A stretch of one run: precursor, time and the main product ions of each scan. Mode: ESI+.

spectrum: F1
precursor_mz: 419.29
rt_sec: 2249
mz: [112.05,142.06,155.07,171.07,199.10,292.14,293.14,294.14,333.18,419.29]
intensity: [1,3,1,2,1,1,10,2,1,100]

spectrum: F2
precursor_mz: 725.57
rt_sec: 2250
mz: [146.99,226.96,542.50,543.51,544.51,666.50,667.50,668.51,669.51,725.57]
intensity: [17,8,82,28,9,100,53,16,9,66]

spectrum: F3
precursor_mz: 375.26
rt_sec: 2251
mz: [111.04,171.08,173.13,232.11,234.21,248.13,249.11,270.25,275.14,375.26]
intensity: [7,8,8,7,8,7,20,7,6,100]

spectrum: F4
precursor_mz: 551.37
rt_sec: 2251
mz: [97.31,104.11,184.08,196.05,198.98,270.28,345.24,532.40,551.37,551.65]
intensity: [2,6,24,2,2,4,4,3,100,12]

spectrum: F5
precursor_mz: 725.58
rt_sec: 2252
mz: [146.99,226.96,375.26,542.50,543.51,544.51,666.50,667.51,668.51,725.57]
intensity: [23,5,7,87,22,9,100,45,12,65]

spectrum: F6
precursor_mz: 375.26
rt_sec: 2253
mz: [76.21,98.04,117.07,138.10,147.99,156.08,249.11,261.07,289.14,375.26]
intensity: [4,4,4,4,4,4,10,4,4,100]

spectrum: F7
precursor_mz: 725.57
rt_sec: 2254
mz: [146.99,226.96,375.26,542.50,543.51,544.51,666.50,667.50,668.51,725.57]
intensity: [20,5,7,54,27,4,100,42,8,48]

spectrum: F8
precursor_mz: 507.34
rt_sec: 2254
mz: [98.04,111.12,177.05,200.13,259.13,373.17,448.52,449.25,477.48,507.34]
intensity: [2,2,2,2,2,2,2,2,2,100]

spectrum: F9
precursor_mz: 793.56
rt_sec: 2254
mz: [123.96,158.96,184.07,226.96,433.20,543.52,666.50,667.50,725.57,726.57]
intensity: [9,9,12,18,10,10,38,15,100,55]

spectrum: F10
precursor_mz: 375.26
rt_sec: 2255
mz: [46.17,122.69,165.09,185.10,249.12,250.12,282.87,328.12,375.26]
intensity: [3,4,3,3,14,3,3,3,100]

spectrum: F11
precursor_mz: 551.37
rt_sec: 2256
mz: [104.11,184.08,211.06,270.29,283.28,298.32,311.30,549.50,551.37,551.65]
intensity: [5,17,3,17,4,3,15,4,100,9]

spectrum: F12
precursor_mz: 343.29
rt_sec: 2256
mz: [82.24,106.10,125.00,184.08,250.12,256.27,264.28,265.27,341.28,343.23]
intensity: [7,7,12,100,7,9,71,15,20,13]

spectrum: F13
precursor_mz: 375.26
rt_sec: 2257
mz: [98.04,127.03,157.07,171.09,187.09,248.11,249.12,277.23,329.91,375.26]
intensity: [3,4,4,4,4,4,24,4,4,100]

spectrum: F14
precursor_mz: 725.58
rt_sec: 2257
mz: [146.99,226.96,375.26,542.50,543.51,544.52,666.50,667.50,668.50,725.58]
intensity: [27,6,17,69,36,12,100,50,11,75]

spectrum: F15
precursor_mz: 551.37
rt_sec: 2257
mz: [104.11,184.08,226.96,270.28,271.29,288.30,298.32,311.30,551.37,551.64]
intensity: [5,23,4,14,5,5,3,14,100,11]

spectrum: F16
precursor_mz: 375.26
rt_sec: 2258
mz: [127.05,157.07,158.07,185.10,248.11,249.12,250.13,289.15,354.89,375.26]
intensity: [4,4,4,3,4,21,4,4,4,100]

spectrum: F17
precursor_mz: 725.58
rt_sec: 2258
mz: [146.99,147.12,375.26,542.50,543.51,544.51,666.50,667.51,668.50,725.57]
intensity: [13,3,8,48,24,5,100,40,6,54]

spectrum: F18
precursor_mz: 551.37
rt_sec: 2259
mz: [104.11,184.08,270.29,283.27,298.36,299.32,311.30,367.33,551.37,551.65]
intensity: [9,15,22,4,3,3,14,3,100,8]

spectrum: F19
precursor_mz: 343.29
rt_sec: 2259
mz: [91.05,113.07,184.08,185.08,264.27,265.28,297.20,341.27,343.23,343.28]
intensity: [7,8,100,8,41,18,8,25,21,9]

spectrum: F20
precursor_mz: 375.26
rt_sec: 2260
mz: [127.04,175.07,249.12,250.13,289.15,340.89,375.26]
intensity: [3,4,17,9,3,5,100]

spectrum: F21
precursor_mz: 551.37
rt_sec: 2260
mz: [104.11,183.93,184.08,210.05,270.29,309.29,311.30,425.22,551.37,551.64]
intensity: [15,4,29,6,21,7,13,5,100,14]

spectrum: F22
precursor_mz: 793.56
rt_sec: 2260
mz: [226.96,362.93,456.84,542.51,666.50,667.50,725.57,726.58,727.58,793.52]
intensity: [17,11,8,21,41,41,100,54,17,9]

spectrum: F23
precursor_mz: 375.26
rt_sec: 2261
mz: [127.04,168.99,185.10,213.13,248.11,249.12,249.15,250.12,373.25,375.26]
intensity: [7,4,5,7,4,11,5,4,4,100]

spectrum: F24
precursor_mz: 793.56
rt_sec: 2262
mz: [164.03,226.96,250.89,362.93,542.51,666.50,667.51,725.57,726.59,727.57]
intensity: [9,21,10,10,14,36,31,100,84,11]

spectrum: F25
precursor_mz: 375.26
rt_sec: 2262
mz: [46.50,106.06,111.04,127.04,128.96,157.07,172.08,248.11,250.11,375.26]
intensity: [7,7,11,10,6,9,5,8,12,100]

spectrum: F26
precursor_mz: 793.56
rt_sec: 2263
mz: [184.08,226.96,375.28,543.51,666.50,667.50,668.50,725.58,726.58,727.58]
intensity: [18,18,16,12,32,19,15,100,47,18]

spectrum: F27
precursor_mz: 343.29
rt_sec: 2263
mz: [105.04,184.08,205.09,264.28,265.28,296.31,299.21,341.27,341.40,343.23]
intensity: [8,100,8,89,25,13,9,36,9,19]

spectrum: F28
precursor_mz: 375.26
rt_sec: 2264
mz: [127.03,159.04,186.07,227.35,249.11,250.12,255.24,367.51,375.26]
intensity: [4,4,4,4,11,4,4,4,100]

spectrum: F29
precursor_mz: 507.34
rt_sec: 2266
mz: [104.11,141.06,146.99,166.10,200.10,226.96,259.13,449.32,507.28,507.34]
intensity: [3,2,2,2,3,2,2,2,3,100]

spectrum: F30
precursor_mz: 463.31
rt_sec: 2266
mz: [112.06,127.04,139.07,155.07,158.97,188.07,226.96,237.08,361.24,463.31]
intensity: [3,4,4,5,8,4,6,4,4,100]

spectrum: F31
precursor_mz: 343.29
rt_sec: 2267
mz: [97.11,184.08,238.26,240.24,256.26,264.27,265.28,341.27,343.25,343.28]
intensity: [6,100,8,10,15,46,13,14,9,11]

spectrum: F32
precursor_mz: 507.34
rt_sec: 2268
mz: [131.95,171.06,200.11,207.10,226.95,381.20,438.30,487.38,507.20,507.34]
intensity: [2,1,2,2,2,3,2,2,2,100]

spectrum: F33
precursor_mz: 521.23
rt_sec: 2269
mz: [105.04,123.05,131.08,177.10,270.31,339.30,377.20,399.19,521.23,521.60]
intensity: [11,10,6,84,9,7,8,12,100,7]

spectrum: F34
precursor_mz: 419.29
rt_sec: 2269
mz: [142.07,155.07,184.07,193.18,194.12,199.11,293.14,349.18,351.27,419.29]
intensity: [4,7,4,4,4,5,14,5,4,100]

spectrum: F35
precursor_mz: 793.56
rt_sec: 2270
mz: [146.99,226.96,430.93,446.91,542.50,666.50,667.51,725.57,726.58,727.58]
intensity: [12,13,6,6,17,37,17,100,38,9]

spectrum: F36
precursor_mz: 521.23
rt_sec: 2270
mz: [73.04,105.04,177.10,184.08,327.12,345.24,455.38,521.23,521.34,521.59]
intensity: [9,22,66,13,9,9,9,100,12,15]

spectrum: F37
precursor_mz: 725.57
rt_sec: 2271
mz: [146.98,158.96,226.96,542.50,543.51,544.51,666.50,667.50,668.51,725.58]
intensity: [13,4,13,58,30,5,100,46,9,52]

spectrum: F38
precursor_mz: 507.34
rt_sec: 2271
mz: [139.40,158.96,177.12,193.20,298.29,311.28,378.92,381.20,447.35,507.34]
intensity: [2,3,2,2,2,2,2,3,2,100]

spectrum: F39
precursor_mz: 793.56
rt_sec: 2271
mz: [226.95,362.94,366.28,430.92,542.51,666.50,667.50,725.57,726.58,727.58]
intensity: [11,15,10,13,11,23,32,100,33,11]

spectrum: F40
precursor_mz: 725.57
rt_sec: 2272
mz: [146.98,226.95,520.52,542.50,543.51,544.52,666.50,667.50,668.51,725.57]
intensity: [21,5,8,73,32,9,100,55,16,98]

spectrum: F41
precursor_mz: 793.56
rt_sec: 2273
mz: [184.08,226.96,379.01,542.50,666.51,667.50,725.57,726.58,728.57,793.54]
intensity: [14,10,10,20,31,23,100,79,17,10]

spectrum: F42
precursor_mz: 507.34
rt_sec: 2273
mz: [155.07,158.97,177.09,207.11,217.10,227.11,238.91,251.13,449.26,507.34]
intensity: [3,5,5,4,3,2,3,2,4,100]

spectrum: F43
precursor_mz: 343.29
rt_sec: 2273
mz: [125.00,163.08,184.08,186.08,240.24,264.15,264.27,265.28,341.27,343.23]
intensity: [13,13,100,11,12,10,58,12,12,13]

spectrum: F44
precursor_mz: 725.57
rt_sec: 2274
mz: [146.98,226.95,337.28,542.50,543.51,544.51,666.50,667.50,668.51,725.58]
intensity: [18,4,4,83,26,6,100,41,15,58]

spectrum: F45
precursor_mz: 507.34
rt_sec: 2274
mz: [111.04,146.98,170.10,171.07,235.91,292.31,341.32,503.53,507.23,507.34]
intensity: [3,2,3,2,2,3,3,3,3,100]

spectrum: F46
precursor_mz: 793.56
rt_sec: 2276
mz: [184.08,226.96,362.94,543.50,666.50,667.50,725.57,726.58,727.58,793.52]
intensity: [13,16,11,12,43,19,100,40,10,11]

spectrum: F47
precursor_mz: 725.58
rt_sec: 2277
mz: [146.99,226.96,337.30,542.50,543.51,544.51,666.50,667.50,668.51,725.58]
intensity: [15,6,4,64,22,4,100,56,14,61]

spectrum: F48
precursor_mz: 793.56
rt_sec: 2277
mz: [146.99,226.96,233.82,666.50,667.50,668.51,725.57,726.58,727.59,793.51]
intensity: [10,27,8,25,22,8,100,24,12,9]

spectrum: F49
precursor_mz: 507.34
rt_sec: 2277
mz: [127.08,146.00,158.97,171.07,207.10,253.15,439.22,449.27,507.34,507.41]
intensity: [4,4,5,4,4,4,4,4,100,8]

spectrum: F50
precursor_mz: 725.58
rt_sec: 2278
mz: [146.99,226.96,242.93,520.52,542.50,543.51,666.50,667.51,668.51,725.57]
intensity: [11,5,3,4,47,23,100,37,9,52]

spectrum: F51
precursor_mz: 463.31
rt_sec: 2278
mz: [156.08,158.97,186.09,195.00,294.32,295.33,312.33,337.17,338.17,463.31]
intensity: [3,4,5,3,11,3,4,6,3,100]

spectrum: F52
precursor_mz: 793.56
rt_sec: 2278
mz: [206.06,226.96,542.51,666.51,667.50,668.50,725.58,726.57,727.57,728.59]
intensity: [9,12,42,88,32,11,100,57,13,12]

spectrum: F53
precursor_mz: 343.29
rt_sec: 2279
mz: [125.00,184.08,185.08,240.24,256.27,264.27,265.27,301.23,341.28,343.23]
intensity: [14,100,10,22,14,36,15,10,12,17]

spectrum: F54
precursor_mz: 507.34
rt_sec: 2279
mz: [155.08,167.98,270.32,296.17,336.24,449.24,450.26,489.43,503.00,507.34]
intensity: [4,6,4,4,3,6,6,4,4,100]

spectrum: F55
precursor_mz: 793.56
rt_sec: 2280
mz: [226.59,226.96,362.93,430.92,542.50,666.50,667.51,725.57,726.57,727.58]
intensity: [10,19,13,14,15,46,21,100,60,16]

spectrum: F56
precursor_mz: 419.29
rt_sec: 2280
mz: [155.07,171.07,193.96,200.11,221.07,283.19,293.14,417.26,419.29,419.40]
intensity: [3,4,4,5,3,3,13,3,100,3]

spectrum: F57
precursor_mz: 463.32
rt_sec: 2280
mz: [61.78,111.04,158.96,171.07,226.96,294.32,295.32,312.34,337.17,463.31]
intensity: [3,5,5,5,4,16,6,7,11,100]

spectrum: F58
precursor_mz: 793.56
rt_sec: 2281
mz: [146.99,226.95,362.93,542.52,666.51,667.50,668.51,725.57,726.58,727.58]
intensity: [7,10,10,11,52,17,8,100,32,18]

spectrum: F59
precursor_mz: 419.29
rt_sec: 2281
mz: [136.94,142.06,149.03,171.06,200.10,223.06,293.14,350.49,419.29,419.49]
intensity: [3,9,4,4,4,4,9,4,100,3]

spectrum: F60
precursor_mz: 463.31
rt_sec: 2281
mz: [156.08,158.97,226.96,294.32,295.32,312.33,337.17,392.30,463.31,463.38]
intensity: [6,6,7,46,6,11,9,8,100,7]

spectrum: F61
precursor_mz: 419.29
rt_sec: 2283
mz: [112.05,126.05,142.06,155.07,254.26,293.14,294.14,305.23,380.26,419.29]
intensity: [4,5,5,4,4,14,5,4,4,100]

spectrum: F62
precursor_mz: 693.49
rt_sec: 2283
mz: [158.97,184.08,226.96,307.27,309.29,310.29,311.30,381.64,693.49,693.64]
intensity: [11,15,8,8,100,28,15,6,59,9]

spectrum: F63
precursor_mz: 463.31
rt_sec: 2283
mz: [98.99,142.06,155.01,186.09,294.32,295.32,312.33,392.31,448.33,463.32]
intensity: [3,4,7,5,44,9,20,10,5,100]

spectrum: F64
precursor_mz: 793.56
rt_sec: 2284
mz: [226.96,362.94,451.18,542.50,642.41,666.50,667.51,725.58,726.58,727.58]
intensity: [22,18,13,22,14,38,35,100,43,20]

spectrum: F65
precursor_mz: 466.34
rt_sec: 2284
mz: [142.03,155.01,294.32,295.32,312.34,313.33,392.30,463.31,464.32,466.33]
intensity: [5,9,100,26,29,7,5,30,26,5]

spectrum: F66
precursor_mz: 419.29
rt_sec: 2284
mz: [139.08,149.04,171.07,199.10,200.11,293.14,294.14,416.31,419.20,419.29]
intensity: [5,5,7,5,5,9,5,4,5,100]

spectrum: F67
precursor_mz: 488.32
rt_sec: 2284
mz: [120.97,146.00,177.00,195.01,427.27,445.28,446.28,447.29,448.30,488.34]
intensity: [36,32,100,24,14,84,23,17,14,12]

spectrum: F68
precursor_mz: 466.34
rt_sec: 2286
mz: [155.01,226.96,294.32,295.32,296.33,312.33,392.30,463.31,464.32,466.34]
intensity: [7,5,100,18,5,21,9,14,12,4]

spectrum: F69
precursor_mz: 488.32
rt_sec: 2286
mz: [120.97,146.00,162.94,177.00,195.01,365.32,367.33,445.28,446.28,447.30]
intensity: [24,11,12,88,12,14,10,100,36,13]

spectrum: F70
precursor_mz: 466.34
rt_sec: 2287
mz: [142.03,155.01,158.97,294.32,295.32,312.34,313.34,392.30,463.31,464.32]
intensity: [4,12,5,100,32,16,6,6,18,10]

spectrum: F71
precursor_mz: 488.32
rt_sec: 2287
mz: [121.11,146.00,177.00,178.00,195.01,365.31,427.27,445.28,446.28,447.29]
intensity: [7,12,96,8,13,12,12,100,24,15]

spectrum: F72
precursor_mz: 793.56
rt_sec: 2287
mz: [184.08,226.96,362.93,510.29,666.50,667.51,711.52,725.58,726.58,727.58]
intensity: [13,24,14,10,71,31,10,100,58,15]

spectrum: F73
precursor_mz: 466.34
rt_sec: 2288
mz: [142.03,155.01,158.97,294.32,295.33,312.33,392.30,448.34,463.32,464.32]
intensity: [5,13,6,100,22,29,7,5,8,9]

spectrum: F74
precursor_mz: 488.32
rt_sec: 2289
mz: [120.97,146.00,177.00,195.00,365.31,427.27,445.28,446.29,447.29,448.31]
intensity: [22,9,90,14,15,16,100,30,21,8]

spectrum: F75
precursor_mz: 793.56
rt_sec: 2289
mz: [184.08,226.96,542.51,666.49,667.50,668.52,725.57,726.57,727.58,728.58]
intensity: [13,18,10,35,17,11,100,64,11,10]

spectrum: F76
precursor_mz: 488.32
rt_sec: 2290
mz: [120.97,146.00,158.97,177.00,195.01,365.31,427.27,445.28,446.28,447.29]
intensity: [15,27,10,63,10,17,18,100,22,19]

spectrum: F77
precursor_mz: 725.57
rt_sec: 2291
mz: [146.99,226.96,542.50,543.51,544.51,666.50,667.51,668.51,669.50,725.57]
intensity: [15,4,56,32,8,100,51,13,3,51]

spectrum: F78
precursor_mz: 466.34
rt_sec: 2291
mz: [142.03,155.02,294.32,295.33,312.33,313.34,392.31,463.31,464.32,466.34]
intensity: [5,11,100,35,29,8,8,7,9,6]

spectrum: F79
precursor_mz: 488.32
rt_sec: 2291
mz: [120.97,146.00,177.00,178.00,195.01,219.05,365.31,445.28,446.28,447.30]
intensity: [31,24,94,9,27,9,19,100,33,17]

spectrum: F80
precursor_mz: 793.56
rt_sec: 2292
mz: [184.08,226.95,388.85,542.50,666.50,667.51,668.52,725.57,726.58,727.59]
intensity: [11,17,7,14,35,10,7,100,34,9]

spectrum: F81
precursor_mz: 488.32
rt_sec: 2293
mz: [120.97,146.00,177.00,195.01,365.31,427.27,428.27,445.28,446.28,447.29]
intensity: [16,11,100,13,10,16,10,80,40,18]

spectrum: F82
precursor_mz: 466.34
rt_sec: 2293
mz: [142.03,155.01,158.97,294.32,295.32,312.33,313.33,392.30,448.33,463.32]
intensity: [6,12,6,100,29,18,11,7,9,10]

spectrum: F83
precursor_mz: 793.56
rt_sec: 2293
mz: [226.96,265.97,362.93,542.50,600.13,666.49,667.50,725.57,726.58,727.58]
intensity: [16,7,8,8,7,57,26,100,49,9]

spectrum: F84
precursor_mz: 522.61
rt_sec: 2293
mz: [95.01,177.11,243.33,252.89,298.36,310.17,510.93,520.59,522.36,522.61]
intensity: [3,3,3,3,5,3,3,4,9,100]

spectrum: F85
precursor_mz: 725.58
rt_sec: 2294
mz: [104.11,146.99,542.50,543.51,544.51,666.50,667.50,668.51,669.51,725.57]
intensity: [4,18,59,20,8,100,39,8,4,48]

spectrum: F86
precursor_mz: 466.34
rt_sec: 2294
mz: [158.97,226.96,294.32,295.33,312.33,313.34,392.31,448.34,463.31,464.32]
intensity: [6,9,100,31,34,12,12,8,7,11]

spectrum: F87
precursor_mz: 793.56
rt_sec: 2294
mz: [106.95,164.02,226.95,430.93,666.50,667.51,668.51,725.57,726.57,727.58]
intensity: [8,8,29,11,53,26,9,100,37,16]

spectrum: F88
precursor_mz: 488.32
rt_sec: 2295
mz: [120.97,143.49,146.00,146.02,177.00,365.31,427.27,445.28,446.28,447.29]
intensity: [15,6,21,7,52,22,14,100,18,14]

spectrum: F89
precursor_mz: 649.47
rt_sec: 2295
mz: [184.08,226.96,227.96,242.93,294.95,449.25,510.32,511.30,649.39,649.47]
intensity: [9,32,9,5,8,6,15,8,7,100]

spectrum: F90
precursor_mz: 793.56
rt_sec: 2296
mz: [158.97,184.08,226.96,542.50,666.50,667.50,725.58,726.58,727.57,728.58]
intensity: [11,13,8,21,49,18,100,46,14,10]

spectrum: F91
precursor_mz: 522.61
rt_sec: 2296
mz: [117.10,295.17,339.31,461.29,463.25,520.57,520.60,522.23,522.36,522.61]
intensity: [2,2,2,2,2,3,4,2,5,100]

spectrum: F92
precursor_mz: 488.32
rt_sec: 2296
mz: [120.97,146.00,177.00,195.01,365.31,427.28,445.28,446.29,447.29,488.39]
intensity: [26,31,85,25,14,17,100,18,17,35]

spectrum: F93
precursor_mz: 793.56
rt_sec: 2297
mz: [146.98,164.01,226.96,542.51,543.49,666.50,667.50,725.58,726.58,727.58]
intensity: [10,10,7,9,7,38,14,100,48,20]

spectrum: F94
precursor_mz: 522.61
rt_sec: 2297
mz: [134.02,177.09,178.10,220.03,226.95,270.28,331.15,522.22,522.37,522.61]
intensity: [2,3,2,2,2,2,2,2,4,100]

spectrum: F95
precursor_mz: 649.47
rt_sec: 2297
mz: [158.96,167.99,226.96,227.96,242.93,264.92,309.29,510.31,511.30,649.47]
intensity: [10,5,19,7,9,5,7,7,5,100]

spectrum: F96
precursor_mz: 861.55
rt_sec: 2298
mz: [226.96,265.96,351.18,430.91,542.49,666.50,667.52,725.58,726.58,727.58]
intensity: [21,10,9,13,8,18,10,100,36,11]

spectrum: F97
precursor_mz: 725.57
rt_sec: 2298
mz: [146.98,226.96,520.52,542.50,543.51,544.51,666.50,667.50,668.50,725.57]
intensity: [16,7,5,76,33,5,100,43,10,71]

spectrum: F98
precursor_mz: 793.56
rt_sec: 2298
mz: [164.01,184.08,226.96,542.50,666.50,667.50,681.35,725.57,726.58,727.59]
intensity: [13,11,10,10,67,19,10,100,80,22]

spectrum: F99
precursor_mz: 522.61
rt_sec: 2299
mz: [105.03,184.08,305.25,345.27,506.54,507.77,522.36,522.46,522.61,522.70]
intensity: [2,2,2,2,2,2,5,2,100,2]

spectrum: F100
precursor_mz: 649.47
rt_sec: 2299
mz: [104.11,167.98,184.07,226.96,242.93,309.29,391.60,510.31,649.46,649.55]
intensity: [10,8,10,37,17,8,8,12,100,9]

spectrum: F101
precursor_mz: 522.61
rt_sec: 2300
mz: [177.09,226.96,242.11,270.32,520.30,520.39,520.60,522.36,522.61,522.71]
intensity: [5,1,1,2,2,1,2,7,100,1]

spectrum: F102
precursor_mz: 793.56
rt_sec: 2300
mz: [226.96,362.94,389.86,542.51,666.50,667.50,668.52,725.57,726.58,727.58]
intensity: [8,8,6,14,37,11,6,100,26,13]

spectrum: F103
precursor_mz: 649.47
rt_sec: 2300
mz: [158.96,226.96,295.26,309.28,362.93,409.26,510.31,647.41,649.36,649.46]
intensity: [30,50,12,13,11,10,15,14,16,100]

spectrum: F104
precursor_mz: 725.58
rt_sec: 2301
mz: [146.99,226.96,520.52,542.50,543.51,544.52,666.50,667.51,668.50,725.57]
intensity: [15,6,6,61,25,4,100,36,8,61]

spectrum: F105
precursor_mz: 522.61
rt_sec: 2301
mz: [105.03,133.09,208.17,226.95,273.09,296.00,339.29,522.36,522.50,522.61]
intensity: [1,1,1,1,1,1,1,4,1,100]

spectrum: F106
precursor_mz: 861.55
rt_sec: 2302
mz: [171.14,226.96,294.94,323.18,430.92,437.22,725.57,726.58,727.58,793.59]
intensity: [11,19,10,10,12,11,100,28,22,18]

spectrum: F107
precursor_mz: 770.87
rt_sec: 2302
mz: [158.97,164.01,226.96,227.96,294.94,362.93,430.92,566.91,727.50,770.54]
intensity: [14,24,100,9,24,56,41,9,11,12]

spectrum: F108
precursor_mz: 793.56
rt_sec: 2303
mz: [226.96,294.95,362.93,542.50,666.50,667.51,725.58,726.58,726.65,727.59]
intensity: [12,10,10,14,44,15,100,50,9,14]

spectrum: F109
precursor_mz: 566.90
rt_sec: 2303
mz: [126.73,158.97,159.97,226.96,227.96,228.97,267.27,298.31,362.93,565.39]
intensity: [3,29,3,100,6,5,4,3,3,38]

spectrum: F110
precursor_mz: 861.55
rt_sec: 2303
mz: [226.95,430.92,446.89,542.58,666.50,667.51,667.57,725.57,726.58,727.58]
intensity: [22,11,12,10,39,18,10,100,54,11]

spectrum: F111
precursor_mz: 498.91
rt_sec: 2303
mz: [139.07,143.71,158.39,158.97,226.96,230.95,264.28,495.59,495.84,496.60]
intensity: [7,5,7,100,61,6,6,8,5,8]

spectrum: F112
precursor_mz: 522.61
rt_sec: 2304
mz: [158.97,177.09,270.32,298.35,455.44,520.59,522.27,522.36,522.50,522.61]
intensity: [1,1,1,1,1,1,1,2,1,100]

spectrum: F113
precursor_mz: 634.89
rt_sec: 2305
mz: [90.98,158.97,159.03,177.52,226.96,227.96,228.97,294.94,362.93,430.93]
intensity: [4,28,4,4,100,9,10,8,14,5]

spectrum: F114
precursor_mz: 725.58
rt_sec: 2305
mz: [146.99,226.96,337.28,520.52,542.50,543.51,666.50,667.50,668.50,725.58]
intensity: [14,5,3,5,59,15,100,43,10,42]

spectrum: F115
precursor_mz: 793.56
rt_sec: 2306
mz: [226.96,265.97,532.39,542.51,666.50,667.50,669.50,725.57,726.59,727.57]
intensity: [10,6,7,7,42,14,7,100,32,7]

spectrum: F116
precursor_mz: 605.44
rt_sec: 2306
mz: [129.99,158.97,179.12,185.11,200.96,226.96,227.96,265.97,605.44,605.53]
intensity: [4,7,4,4,9,8,6,6,100,4]

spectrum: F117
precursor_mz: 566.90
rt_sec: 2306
mz: [55.73,91.72,158.97,177.12,226.96,227.96,228.98,294.95,362.94,565.38]
intensity: [3,4,35,4,100,5,3,3,3,45]

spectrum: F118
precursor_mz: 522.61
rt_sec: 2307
mz: [270.32,298.35,522.24,522.36,522.61]
intensity: [1,1,1,4,100]

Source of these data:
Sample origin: Homo sapiens
MS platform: maXis
Material: sputum
Method: maXis instrument, HPLC
Clinical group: non-CF healthy
Study: CF sputum HPLC CF v non-CF maxis
Tags: Cystic Fibrosis
Accession: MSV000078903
